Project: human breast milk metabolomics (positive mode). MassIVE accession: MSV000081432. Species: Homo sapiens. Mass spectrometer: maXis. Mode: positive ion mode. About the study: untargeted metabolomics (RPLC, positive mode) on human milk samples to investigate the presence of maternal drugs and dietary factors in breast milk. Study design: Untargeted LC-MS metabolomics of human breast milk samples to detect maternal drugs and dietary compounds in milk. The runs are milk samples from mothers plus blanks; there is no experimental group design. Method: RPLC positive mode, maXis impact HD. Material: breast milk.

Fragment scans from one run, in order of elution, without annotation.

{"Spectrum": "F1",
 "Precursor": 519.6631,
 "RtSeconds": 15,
 "ms2": [[97.0286,5],[98.9757,5],[126.0547,19],[138.0553,100],[139.0586,10],[144.0655,11],[158.9967,20],[168.0658,43],[170.9966,11],[177.0082,10],[186.0760,34],[189.0086,10],[191.0398,5],[201.0068,8],[203.0231,6],[204.0872,36],[205.0905,5],[212.0541,5],[219.0189,11],[237.0278,8],[242.0331,5],[261.0288,49],[262.0311,6],[276.0779,6],[279.0392,85],[280.0429,7],[321.0489,36],[366.1387,11]]}

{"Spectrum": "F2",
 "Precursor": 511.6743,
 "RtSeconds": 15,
 "ms2": [[126.0549,17],[138.0552,100],[143.0178,9],[144.0665,13],[161.0272,12],[168.0657,27],[169.0336,11],[170.0920,7],[185.0309,11],[186.0764,20],[187.0452,8],[188.0508,7],[197.0303,8],[203.0410,21],[204.0872,25],[229.0697,9],[245.0508,49],[246.0549,7],[263.0608,35],[264.0644,11],[275.0603,8],[286.0784,9],[305.0706,14],[306.0747,9],[329.0040,7],[344.9830,8],[347.0179,14],[365.1042,33]]}

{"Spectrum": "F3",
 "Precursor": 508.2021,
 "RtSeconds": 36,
 "ms2": [[79.0748,2],[85.0285,2],[103.0566,6],[107.0497,3],[118.0648,2],[120.0810,92],[121.0866,14],[126.0658,3],[127.0412,3],[131.0505,10],[132.0543,2],[145.0498,2],[149.0591,10],[149.1056,2],[163.0607,3],[166.0867,100],[167.0905,9],[203.0506,2],[238.0831,2],[279.0376,3],[365.0990,4]]}

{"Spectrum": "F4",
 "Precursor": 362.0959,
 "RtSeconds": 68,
 "ms2": [[91.0393,27],[97.0260,50],[109.0316,24],[132.0223,26],[145.0508,100],[146.0509,24],[147.0013,32],[149.0182,24],[152.0228,24],[152.0595,49],[159.0305,28],[163.0553,69],[178.9051,25],[191.0340,28],[193.1195,27],[193.9713,23],[204.0943,26],[206.9897,25],[207.0126,24],[211.0071,23],[212.0248,24],[222.0868,24],[234.9831,30],[260.1118,66],[295.9009,27],[305.0803,25],[324.9766,25],[360.2020,36]]}

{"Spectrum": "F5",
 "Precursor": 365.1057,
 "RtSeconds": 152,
 "ms2": [[88.9758,8],[100.0463,10],[116.9844,12],[121.1029,11],[151.0490,9],[153.0516,11],[173.0095,10],[185.0376,8],[194.0157,9],[195.9810,16],[201.0333,8],[203.0558,13],[209.0426,13],[214.0239,10],[224.9697,11],[226.8729,11],[233.9849,11],[234.0244,9],[238.9797,10],[248.9331,11],[248.9613,10],[250.9412,8],[250.9727,8],[278.9682,10],[306.0917,11],[336.3736,11],[347.1552,14],[365.1066,100]]}

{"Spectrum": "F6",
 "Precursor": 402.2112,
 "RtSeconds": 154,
 "ms2": [[84.0790,4],[102.0950,3],[116.0702,4],[119.0899,4],[121.1028,3],[123.1161,9],[124.1204,3],[129.1014,3],[139.9375,3],[145.0504,31],[146.0533,5],[164.9840,3],[171.9938,3],[197.0118,3],[201.8287,4],[202.1075,100],[203.1100,16],[214.9495,5],[228.1241,5],[257.9132,5],[279.9050,3],[290.9026,3],[290.9432,3],[297.9081,4],[299.9117,4],[326.8462,3],[363.9989,3],[402.2124,11]]}

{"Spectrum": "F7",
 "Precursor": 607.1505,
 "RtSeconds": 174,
 "ms2": [[129.0901,8],[133.0659,9],[137.0601,7],[226.0285,7],[238.1230,9],[243.1615,8],[261.1669,10],[301.0728,100],[301.1388,8],[302.0759,18],[303.0737,12],[329.0673,23],[331.9186,6],[394.9576,7],[395.1883,7],[411.0682,7],[411.9594,11],[412.0159,7],[414.9018,7],[418.9119,8],[420.0070,7],[446.9378,7],[449.9012,8],[452.2274,9],[458.8373,7],[480.8753,7],[507.9315,8],[524.2785,7]]}

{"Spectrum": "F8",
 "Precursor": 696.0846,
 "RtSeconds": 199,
 "ms2": [[129.1023,30],[130.0898,24],[136.0762,26],[147.1140,24],[157.0620,26],[173.1295,40],[189.0922,24],[199.0731,33],[202.1086,53],[217.0812,37],[231.0956,39],[240.1382,23],[247.1455,25],[284.1616,31],[310.1759,73],[312.1540,29],[346.1345,29],[387.1986,26],[413.2037,25],[439.2241,26],[466.1654,27],[484.1661,38],[500.2815,36],[503.3138,29],[540.2704,33],[553.1879,28],[629.3260,100],[688.3640,37]]}

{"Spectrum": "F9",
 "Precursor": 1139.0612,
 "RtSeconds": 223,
 "ms2": [[86.0941,6],[90.8853,6],[183.1488,25],[185.1652,6],[189.0856,6],[189.1258,6],[211.1453,24],[233.1622,8],[240.1364,6],[261.1577,10],[273.1652,5],[286.1760,100],[287.1788,13],[288.1817,6],[314.1743,7],[385.2441,15],[387.2621,6],[401.2376,9],[758.3176,5],[774.7731,5],[829.7908,7],[888.4686,8],[917.7726,5],[919.6102,6],[1009.4351,6],[1010.4711,6],[1035.1497,8],[1139.0475,14]]}

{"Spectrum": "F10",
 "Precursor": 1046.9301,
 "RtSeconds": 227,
 "ms2": [[86.0991,9],[87.1014,5],[126.9089,4],[129.1013,7],[157.1329,10],[169.1306,5],[183.1505,25],[185.1333,6],[189.1224,10],[207.1016,5],[210.2171,5],[211.1459,23],[212.1467,5],[237.1397,7],[254.1668,4],[284.1558,5],[286.1777,100],[287.1812,11],[288.1819,5],[289.0414,5],[385.2406,19],[562.8553,5],[643.8527,5],[782.9902,5],[877.9464,5],[878.9703,6],[909.8419,5],[1038.5134,5]]}

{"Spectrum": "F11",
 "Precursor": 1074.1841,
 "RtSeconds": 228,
 "ms2": [[78.9105,6],[86.0941,7],[133.0706,6],[161.0903,7],[183.1499,20],[189.1253,10],[197.1236,8],[211.1430,39],[215.1391,6],[244.0916,15],[256.0048,7],[276.1169,6],[286.1010,7],[286.1760,100],[287.1805,25],[302.1673,6],[401.2346,6],[402.1023,6],[714.2924,6],[775.9745,6],[812.3561,6],[845.3873,6],[895.2579,7],[902.4153,6],[932.8655,6],[935.7699,8],[940.7872,9],[1064.6295,7]]}

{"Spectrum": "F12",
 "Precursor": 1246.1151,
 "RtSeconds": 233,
 "ms2": [[138.0581,15],[168.0640,30],[183.1509,12],[186.0774,14],[204.0896,20],[211.1394,15],[286.1769,100],[296.0911,16],[317.1199,12],[366.1374,21],[385.2407,31],[390.1782,13],[495.3106,11],[684.4249,13],[797.3612,12],[823.8811,11],[854.3871,13],[880.2678,12],[894.8894,11],[908.4868,11],[978.9441,18],[995.4512,11],[1045.0059,15],[1054.5187,13],[1080.0178,13],[1085.4927,12],[1094.5234,18],[1103.0243,18]]}

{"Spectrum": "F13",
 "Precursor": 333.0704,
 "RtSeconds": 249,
 "ms2": [[92.0505,17],[108.0499,9],[115.0381,10],[123.0444,16],[129.0722,14],[133.0203,15],[133.0661,16],[147.1222,12],[149.0113,11],[156.0783,11],[158.0049,11],[162.0002,11],[166.9843,10],[173.9605,10],[176.0801,13],[178.0852,9],[207.0365,10],[215.0235,13],[217.0249,12],[235.0424,11],[243.0762,13],[254.0064,15],[257.8990,17],[272.0543,10],[272.1298,10],[289.9257,11],[307.9502,14],[333.0682,100]]}

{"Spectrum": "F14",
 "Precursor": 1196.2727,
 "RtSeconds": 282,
 "ms2": [[101.0716,44],[114.0930,52],[169.1338,41],[183.1491,71],[211.1433,60],[226.1186,100],[227.1768,53],[230.1154,55],[255.1699,69],[263.1768,48],[268.1680,55],[280.1681,46],[282.1802,42],[293.1880,62],[325.1875,41],[339.1897,50],[340.1682,33],[352.2192,34],[410.2408,46],[426.2360,53],[436.2495,37],[453.2452,57],[553.3140,35],[566.3364,41],[572.3294,48],[572.8265,34],[862.4818,45],[1143.6533,58]]}

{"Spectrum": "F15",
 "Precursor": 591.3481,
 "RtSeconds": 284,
 "ms2": [[91.0542,3],[105.0699,4],[117.0682,3],[155.0868,3],[179.0860,5],[191.0853,4],[192.0928,2],[233.1327,25],[234.1372,4],[278.1912,100],[279.1948,25],[280.1977,3]]}

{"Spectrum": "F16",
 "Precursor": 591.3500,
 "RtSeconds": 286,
 "ms2": [[70.9699,2],[91.0545,4],[92.0584,2],[105.0701,5],[117.0700,4],[118.0748,2],[178.0721,2],[179.0914,2],[184.0659,2],[191.0870,9],[205.1031,3],[233.1319,18],[234.1368,10],[278.1906,100],[279.1937,22],[280.1959,3]]}

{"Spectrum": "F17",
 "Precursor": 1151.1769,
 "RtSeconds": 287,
 "ms2": [[120.0800,41],[136.0736,35],[169.0974,46],[169.1341,32],[183.1493,100],[198.1251,34],[211.1464,72],[226.1196,92],[233.1264,46],[244.1656,44],[245.1260,26],[268.1640,48],[299.2072,35],[340.1598,28],[367.2346,31],[410.2387,56],[437.2161,39],[453.2415,32],[465.2123,37],[473.2384,41],[566.3297,46],[578.2949,37],[584.3076,62],[682.3675,36],[682.8622,46],[776.4689,30],[788.4429,30],[1030.5455,27]]}

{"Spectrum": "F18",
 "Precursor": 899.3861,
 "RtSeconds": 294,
 "ms2": [[110.0715,26],[115.0888,18],[129.1012,20],[136.0757,18],[169.1317,27],[183.1494,41],[209.0920,20],[211.1441,88],[217.1355,16],[226.1196,100],[226.1545,17],[227.1248,18],[242.1496,18],[244.1651,28],[308.1959,20],[322.1827,17],[323.1721,30],[327.1659,21],[436.2523,21],[469.2717,31],[470.2574,21],[507.2222,18],[511.2820,19],[598.3004,20],[624.3687,30],[640.8807,16],[687.3830,19],[687.8933,24]]}

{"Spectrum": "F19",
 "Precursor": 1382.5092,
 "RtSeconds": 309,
 "ms2": [[169.1003,54],[183.1502,46],[211.1441,40],[226.1198,52],[227.1009,38],[268.1664,61],[318.1415,43],[367.2306,56],[410.2349,81],[437.2172,63],[453.2414,55],[459.3014,45],[460.2192,42],[465.2164,44],[473.2372,46],[480.3188,79],[566.3314,39],[578.2968,56],[584.2975,100],[584.8096,40],[736.3537,71],[738.9006,42],[777.4642,37],[942.4849,44],[1284.6998,63],[1363.7285,60],[1364.7323,52],[1365.7095,41]]}

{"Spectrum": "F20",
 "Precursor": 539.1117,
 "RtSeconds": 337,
 "ms2": [[142.0881,14],[156.1088,14],[186.0802,12],[240.9937,12],[253.0049,12],[263.9598,12],[269.0741,13],[293.0972,12],[302.8487,13],[309.0201,18],[352.8489,11],[355.1827,12],[369.9396,13],[370.8425,13],[387.8416,12],[389.0874,16],[390.9128,14],[407.2208,13],[420.9613,12],[423.4201,12],[424.3614,13],[426.8219,13],[438.0889,16],[466.9336,12],[479.0816,12],[480.0981,24],[481.1037,15],[539.1074,100]]}

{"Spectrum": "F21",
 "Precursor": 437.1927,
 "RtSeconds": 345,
 "ms2": [[124.0430,6],[133.0338,7],[137.1276,6],[149.0134,5],[151.0904,5],[153.0637,5],[163.0285,5],[179.1232,7],[195.0636,5],[201.0162,6],[202.9514,5],[208.9304,5],[211.1082,6],[213.0042,5],[219.0637,6],[226.0651,5],[240.0840,5],[258.9774,5],[272.9647,5],[281.1602,6],[295.1491,5],[303.1446,6],[365.3806,6],[375.1572,5],[390.9949,5],[394.9433,6],[399.7934,5],[437.1921,100]]}

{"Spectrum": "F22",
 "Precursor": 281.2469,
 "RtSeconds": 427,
 "ms2": [[80.9454,8],[97.0724,11],[98.9834,6],[105.0686,7],[105.0828,9],[107.0831,7],[109.1002,8],[114.0765,7],[115.0510,8],[121.0290,12],[123.0444,10],[123.1128,6],[143.0826,7],[143.1397,7],[149.0239,100],[150.0272,35],[151.0319,7],[164.9394,11],[177.0040,9],[184.9214,8],[196.0590,9],[201.0440,8],[203.8787,7],[218.1176,7],[238.1508,7],[239.1304,7],[245.2306,7],[275.1488,18]]}

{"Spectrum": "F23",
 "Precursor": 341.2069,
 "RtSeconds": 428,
 "ms2": [[89.0321,4],[95.0888,6],[116.9732,10],[126.9651,4],[128.9848,6],[131.0003,6],[140.9819,7],[144.9791,6],[153.0614,4],[154.9889,4],[156.9859,10],[161.0070,5],[164.9965,4],[167.0387,4],[173.0254,4],[174.9901,13],[175.9913,4],[176.9870,6],[189.0077,6],[191.0059,7],[218.0353,4],[257.1430,11],[275.1527,17],[293.1230,5],[293.1626,5],[301.1444,5],[339.1974,4],[341.2068,100]]}

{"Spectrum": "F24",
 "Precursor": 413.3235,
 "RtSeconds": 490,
 "ms2": [[90.9746,5],[95.0850,5],[107.9675,5],[121.0877,5],[123.1195,6],[143.0732,5],[177.0200,5],[194.9224,5],[200.9124,6],[207.8604,6],[211.1837,5],[217.1125,8],[231.0571,5],[235.1268,5],[251.1210,6],[264.8650,5],[295.1873,6],[300.2050,5],[304.8899,6],[311.1170,6],[322.8200,5],[327.2279,5],[342.8763,5],[344.1511,7],[350.0282,5],[365.1952,5],[372.1416,5],[413.3243,100]]}

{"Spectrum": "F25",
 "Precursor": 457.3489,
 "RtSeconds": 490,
 "ms2": [[76.9592,4],[105.0748,6],[124.0853,5],[154.9710,6],[157.0267,6],[162.9045,6],[172.0906,9],[177.9814,5],[181.0575,5],[181.0976,5],[184.8810,4],[190.1288,4],[201.9138,4],[203.0679,6],[209.0141,4],[227.2057,5],[235.0415,5],[237.1428,8],[240.0806,5],[242.0690,5],[267.0175,5],[283.1274,6],[313.9600,6],[320.8871,5],[351.2976,4],[370.2917,6],[371.1912,6],[457.3499,100]]}

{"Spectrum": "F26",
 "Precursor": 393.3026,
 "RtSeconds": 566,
 "ms2": [[100.9846,10],[107.9733,7],[109.1040,7],[113.1313,7],[121.9903,9],[131.0011,7],[148.9092,7],[149.0254,100],[150.0280,8],[151.0344,6],[158.0821,12],[158.9717,9],[161.1560,9],[167.0395,7],[172.0980,7],[173.1016,11],[184.0856,8],[184.8903,13],[219.0998,7],[251.1312,7],[262.0781,7],[265.2736,7],[281.1737,7],[345.3078,8],[359.2950,7],[364.1910,7],[391.2139,9],[393.3066,19]]}

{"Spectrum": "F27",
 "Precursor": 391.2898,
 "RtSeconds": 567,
 "ms2": [[90.9780,11],[95.0498,8],[105.9648,7],[107.9693,8],[113.1166,8],[148.9191,8],[149.0265,100],[150.0293,12],[167.0382,8],[181.0846,9],[182.1749,7],[184.8898,10],[193.1534,7],[202.9021,8],[206.9907,7],[207.2338,8],[227.1705,7],[252.8860,8],[277.1600,8],[281.1854,7],[298.1675,9],[304.9505,6],[322.1542,9],[333.1499,7],[363.1641,8],[376.2506,7],[389.3367,9],[391.2914,12]]}

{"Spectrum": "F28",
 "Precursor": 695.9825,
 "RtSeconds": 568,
 "ms2": [[87.0488,100],[157.1215,24],[175.1369,23],[184.8962,22],[185.8963,22],[200.1236,26],[203.1328,31],[212.9472,24],[216.9221,25],[233.1805,31],[251.1945,23],[285.8143,27],[295.8722,28],[320.2162,24],[345.9439,22],[351.0016,23],[360.2154,25],[375.0755,22],[414.9782,26],[418.2526,26],[446.7270,36],[516.8907,28],[533.3335,26],[591.3766,32],[622.7984,26],[646.4385,42],[664.9355,32],[675.9811,42]]}

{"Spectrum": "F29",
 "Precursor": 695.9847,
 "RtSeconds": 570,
 "ms2": [[87.0460,100],[90.9801,23],[97.0690,22],[101.0729,24],[117.0921,29],[145.0864,22],[184.8965,27],[197.1220,20],[200.1281,26],[203.1331,33],[217.1044,20],[255.1646,22],[261.1771,31],[267.1710,23],[269.8757,22],[285.8150,21],[337.2780,20],[359.1457,22],[361.2848,26],[365.1136,22],[399.2386,26],[417.2635,22],[418.2618,22],[429.2899,22],[506.7915,20],[614.9177,24],[675.4645,26],[675.9697,31]]}

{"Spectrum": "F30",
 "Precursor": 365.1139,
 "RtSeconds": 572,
 "ms2": [[109.0673,8],[121.0596,8],[135.1199,8],[137.0935,8],[149.1357,8],[155.1525,7],[158.9666,11],[182.1060,7],[184.8944,23],[185.8944,8],[203.0641,8],[203.0892,9],[226.0702,8],[226.9657,8],[231.0650,8],[241.2058,8],[244.1103,7],[254.1025,11],[259.9343,7],[278.1516,7],[305.0856,7],[305.1428,9],[319.1976,7],[323.2090,9],[327.2384,10],[347.1061,9],[363.2150,7],[365.1134,100]]}

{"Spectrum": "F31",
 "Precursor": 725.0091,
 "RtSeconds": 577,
 "ms2": [[87.0459,100],[90.9787,24],[148.0385,31],[158.0909,26],[162.9998,30],[175.1389,25],[184.8943,25],[197.1202,28],[200.1318,44],[203.1341,26],[234.1915,32],[248.1872,29],[341.2022,36],[349.0592,25],[361.2887,26],[365.1090,29],[417.2579,33],[419.3459,25],[426.7791,24],[441.0101,24],[446.7154,29],[475.3044,33],[504.9519,26],[534.3627,25],[573.3716,26],[685.4409,30],[704.4939,40],[704.9957,43]]}

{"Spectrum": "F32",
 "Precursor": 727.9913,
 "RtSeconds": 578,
 "ms2": [[87.0481,21],[97.1061,10],[145.0929,10],[156.1002,9],[184.0782,15],[184.8918,15],[185.1234,11],[193.0085,13],[195.1047,10],[200.1262,11],[203.1303,29],[210.7615,9],[269.0417,10],[307.1506,11],[316.8730,9],[342.7741,10],[365.1087,14],[399.2555,9],[417.2549,13],[417.2825,16],[418.2595,13],[473.3587,9],[475.3094,10],[515.3114,9],[593.8490,13],[644.6858,11],[649.4255,10],[727.9901,100]]}

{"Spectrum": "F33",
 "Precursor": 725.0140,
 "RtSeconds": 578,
 "ms2": [[87.0465,100],[105.0736,29],[107.0902,27],[115.0789,34],[117.0971,30],[129.0781,30],[133.0973,30],[153.0608,26],[157.1282,32],[175.1362,58],[184.8947,40],[184.9122,26],[200.1270,26],[203.1340,61],[233.1802,40],[261.1748,32],[319.2193,40],[341.2085,32],[352.8924,29],[365.1086,39],[417.2528,38],[523.4748,25],[542.2880,25],[704.4736,51],[704.9930,33],[705.4711,26],[705.5101,28],[721.5010,25]]}

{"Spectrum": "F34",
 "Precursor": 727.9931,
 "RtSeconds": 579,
 "ms2": [[87.0456,25],[117.0952,12],[140.0733,12],[157.1506,12],[158.9702,13],[184.0801,18],[190.9132,12],[200.9573,13],[203.1355,12],[204.1428,14],[216.9302,12],[216.9850,12],[221.1551,13],[226.9453,13],[249.1692,13],[261.1777,12],[270.9239,13],[284.8236,13],[359.2171,12],[474.8188,12],[475.2995,17],[476.2962,12],[533.3388,26],[675.4646,12],[704.9887,19],[705.6052,16],[708.4627,13],[727.9918,100]]}

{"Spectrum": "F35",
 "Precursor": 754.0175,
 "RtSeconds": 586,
 "ms2": [[87.0463,100],[99.0883,26],[117.0918,24],[145.0839,23],[157.1214,23],[200.1214,41],[203.1291,32],[204.1316,31],[210.9614,26],[218.1560,25],[229.1514,22],[232.1613,24],[233.1761,29],[261.1674,24],[284.8129,26],[314.1573,25],[319.2209,41],[341.1951,35],[388.8643,27],[400.7766,24],[417.2463,64],[450.7191,24],[458.2849,23],[462.6913,24],[502.8293,23],[685.8774,29],[707.4617,36],[734.4924,24]]}

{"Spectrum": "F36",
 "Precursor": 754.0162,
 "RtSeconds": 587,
 "ms2": [[87.0441,83],[89.0659,38],[116.0747,34],[117.0899,62],[145.0869,55],[158.9669,33],[161.0325,33],[171.0258,36],[172.1011,30],[175.1314,47],[184.8911,88],[200.1215,32],[203.1289,100],[229.1382,44],[255.1578,36],[261.1708,50],[280.9076,31],[294.9381,33],[321.2292,42],[352.8717,31],[359.2105,34],[399.2311,44],[582.8754,43],[689.5660,54],[704.4608,32],[733.4892,75],[734.4870,66],[748.4654,40]]}

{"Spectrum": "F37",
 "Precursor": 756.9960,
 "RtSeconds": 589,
 "ms2": [[87.0445,17],[107.9653,19],[145.0900,9],[179.1127,9],[184.0719,17],[192.1265,9],[197.1069,9],[200.9472,10],[201.1264,10],[206.1443,9],[230.2599,10],[233.1738,9],[341.1872,10],[345.2210,11],[349.2623,9],[359.2063,13],[365.1005,18],[399.2349,9],[417.2352,10],[437.9155,10],[475.2926,10],[476.2793,10],[495.3770,9],[591.3670,10],[689.5444,12],[733.4891,13],[736.4780,9],[756.9961,100]]}

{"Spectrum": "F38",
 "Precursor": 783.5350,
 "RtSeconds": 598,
 "ms2": [[87.0461,100],[101.0629,21],[107.9694,17],[117.0912,31],[145.0844,24],[177.1256,20],[200.1239,16],[203.1274,47],[226.9504,25],[229.1416,33],[233.1727,25],[261.1725,30],[287.1819,19],[316.2072,19],[343.0600,16],[417.2425,21],[435.2944,24],[511.3468,17],[515.3237,19],[563.3737,19],[564.9601,18],[591.3688,47],[649.4036,26],[673.6145,20],[707.4610,35],[763.0032,30],[765.4941,27],[783.5458,17]]}

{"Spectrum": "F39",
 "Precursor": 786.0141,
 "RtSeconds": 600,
 "ms2": [[87.0449,27],[88.9777,14],[99.0843,17],[107.9684,13],[117.0897,15],[146.0918,15],[146.9147,12],[158.9655,12],[177.0965,12],[184.0797,13],[200.1205,15],[200.9527,14],[203.1251,24],[241.0461,13],[241.1109,12],[242.9157,13],[243.9391,17],[269.2729,13],[345.1323,13],[365.1040,12],[417.2490,19],[417.8184,13],[421.1242,13],[448.8059,12],[457.2635,12],[475.3221,13],[494.9965,13],[786.0134,100]]}

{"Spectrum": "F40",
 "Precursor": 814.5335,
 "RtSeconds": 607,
 "ms2": [[87.0450,27],[90.9746,7],[99.0804,7],[117.0931,8],[124.0853,10],[158.9672,7],[176.1351,7],[200.1214,8],[203.1304,27],[206.1445,7],[229.1458,7],[261.1713,9],[282.1216,7],[316.1935,6],[319.2087,10],[349.2552,6],[359.2043,9],[369.7985,7],[475.2823,12],[587.2218,7],[591.3648,7],[649.4266,10],[763.4841,10],[768.5126,7],[791.5314,14],[792.5276,7],[795.1184,7],[814.5312,100]]}

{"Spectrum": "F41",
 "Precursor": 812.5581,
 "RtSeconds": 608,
 "ms2": [[87.0446,100],[107.9694,23],[145.0849,38],[157.1286,32],[172.1034,23],[175.1324,24],[200.1213,40],[200.9571,26],[203.1288,96],[217.0882,25],[218.9189,23],[233.1792,40],[243.0593,23],[261.1703,41],[272.9583,25],[308.8207,25],[359.2052,23],[404.7492,24],[417.2402,37],[429.2769,37],[442.9630,24],[448.8100,27],[533.3289,35],[591.3672,31],[707.4535,25],[765.4780,29],[792.0325,74],[809.5311,25]]}

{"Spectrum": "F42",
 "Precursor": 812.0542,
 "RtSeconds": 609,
 "ms2": [[87.0429,100],[115.0769,39],[117.0919,38],[132.9010,38],[145.0868,93],[158.1294,35],[162.9982,82],[175.1314,41],[177.1220,39],[203.1277,93],[231.1626,36],[233.1751,75],[253.1946,40],[261.1768,50],[262.9852,34],[268.1129,34],[319.2104,52],[319.2346,37],[417.2493,65],[473.1997,36],[507.2780,35],[533.0312,38],[533.3258,45],[617.8069,35],[649.4181,50],[708.4604,65],[792.0256,44],[809.5392,49]]}

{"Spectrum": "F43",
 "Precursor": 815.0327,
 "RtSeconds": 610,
 "ms2": [[87.0457,40],[117.0919,13],[161.0171,22],[178.9876,13],[184.0762,13],[200.1216,18],[203.1289,20],[204.9871,13],[226.9543,29],[252.8752,18],[259.1759,13],[284.9495,15],[321.0042,14],[329.1649,13],[359.2106,14],[367.1423,14],[371.2430,13],[415.3111,14],[462.7077,13],[475.2852,17],[480.7928,16],[487.3179,15],[515.3208,13],[533.3306,20],[546.2282,13],[591.3849,15],[791.5396,15],[815.0314,100]]}

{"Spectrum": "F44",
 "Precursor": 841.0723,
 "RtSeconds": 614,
 "ms2": [[87.0438,71],[99.0802,33],[117.0907,82],[145.0857,53],[162.9981,46],[193.1416,38],[200.1153,51],[203.1295,100],[229.1509,39],[261.1689,60],[262.1733,35],[268.8162,36],[270.9635,30],[271.1188,33],[274.9832,42],[304.8823,30],[365.0995,39],[368.7472,31],[369.7740,31],[388.8752,31],[399.2399,36],[401.0314,36],[417.2649,31],[460.8235,35],[473.0220,32],[476.2917,34],[533.3498,32],[789.2197,32]]}

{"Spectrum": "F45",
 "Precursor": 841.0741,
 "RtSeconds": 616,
 "ms2": [[87.0447,100],[91.8639,25],[99.0831,31],[101.0974,25],[115.0744,45],[117.0574,22],[117.0866,38],[175.1298,38],[203.1280,62],[204.1312,22],[217.1878,22],[244.1669,26],[253.0363,30],[261.1754,40],[319.2075,25],[341.1942,25],[365.1013,32],[399.2401,47],[475.2889,23],[494.0724,24],[533.3170,27],[591.3627,39],[757.0015,23],[820.5487,28],[820.8024,22],[821.0596,36],[821.5590,23],[837.5463,29]]}

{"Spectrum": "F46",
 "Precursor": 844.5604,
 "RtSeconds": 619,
 "ms2": [[87.0430,21],[99.0866,15],[117.0919,12],[135.0038,12],[150.9293,11],[157.1212,19],[200.1324,11],[203.1293,37],[206.1385,14],[226.9559,14],[244.1671,13],[255.1584,11],[261.1703,17],[268.9795,10],[319.2104,14],[338.9562,11],[360.2091,17],[378.9092,11],[417.2453,18],[533.3218,12],[605.3358,11],[608.8181,13],[689.4265,11],[728.7142,11],[762.9287,12],[768.5229,13],[821.0478,16],[844.5609,100]]}

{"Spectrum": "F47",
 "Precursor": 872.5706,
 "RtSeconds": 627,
 "ms2": [[58.0078,10],[87.0427,28],[99.0800,11],[107.9671,12],[145.0851,18],[157.1293,9],[200.1234,18],[203.1285,18],[204.1307,8],[226.9476,14],[229.1377,9],[261.1707,17],[291.2241,9],[342.1953,12],[361.2084,10],[409.6821,10],[475.2849,17],[533.3298,11],[558.7483,9],[619.5179,9],[623.0089,8],[708.4372,15],[747.5215,9],[765.4995,10],[824.5425,10],[850.0706,10],[870.0899,9],[872.5742,100]]}

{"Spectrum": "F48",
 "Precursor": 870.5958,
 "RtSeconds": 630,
 "ms2": [[81.0687,57],[87.0442,100],[94.0853,46],[100.0819,44],[117.0917,91],[157.1258,71],[158.9677,62],[176.1343,59],[200.1197,50],[203.1248,56],[229.1388,52],[234.1822,47],[245.1087,48],[258.1653,46],[273.2043,46],[283.2638,43],[301.1762,46],[343.2362,43],[416.1779,46],[417.2387,76],[475.2916,46],[476.2922,43],[534.3668,52],[591.4378,51],[708.4330,44],[765.5057,76],[766.4014,44],[766.4924,74]]}

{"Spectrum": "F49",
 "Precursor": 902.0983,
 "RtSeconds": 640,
 "ms2": [[87.0453,28],[97.0685,10],[99.0824,10],[145.0857,22],[157.1248,14],[175.1367,13],[200.1220,12],[203.1308,15],[206.1416,10],[233.1679,9],[236.1704,12],[252.9767,9],[291.2117,9],[310.0625,9],[322.9807,9],[357.1964,9],[411.2100,9],[417.2418,10],[458.2745,10],[465.2602,10],[475.2892,13],[591.3759,15],[690.4818,9],[707.4507,9],[736.4786,9],[798.7265,10],[879.5904,9],[902.0980,100]]}

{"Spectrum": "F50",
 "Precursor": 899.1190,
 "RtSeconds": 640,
 "ms2": [[86.9883,26],[87.0448,100],[99.0838,27],[118.0922,23],[145.0880,28],[200.1198,57],[203.1306,36],[204.1344,24],[226.9529,28],[229.1445,23],[261.1656,28],[286.0247,29],[329.1689,22],[331.2495,23],[341.1885,29],[369.2673,25],[373.1009,25],[399.2260,34],[417.2524,28],[482.4336,21],[515.3177,22],[525.2812,24],[533.3329,60],[573.3593,25],[593.3698,22],[649.4106,21],[701.4997,21],[708.4824,22]]}

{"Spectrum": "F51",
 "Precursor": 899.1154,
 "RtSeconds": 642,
 "ms2": [[87.0443,54],[139.0711,48],[197.1151,48],[200.1197,83],[203.1262,75],[206.1497,48],[227.9489,53],[229.1382,61],[259.0078,55],[261.1683,68],[264.1888,50],[319.2197,100],[343.2217,50],[382.1001,47],[412.2781,48],[417.2495,58],[447.3076,45],[463.8926,48],[473.1605,48],[475.2469,70],[477.3052,55],[530.9127,45],[649.4236,56],[707.4603,60],[765.5162,55],[881.0986,50],[881.5722,58],[896.6317,48]]}
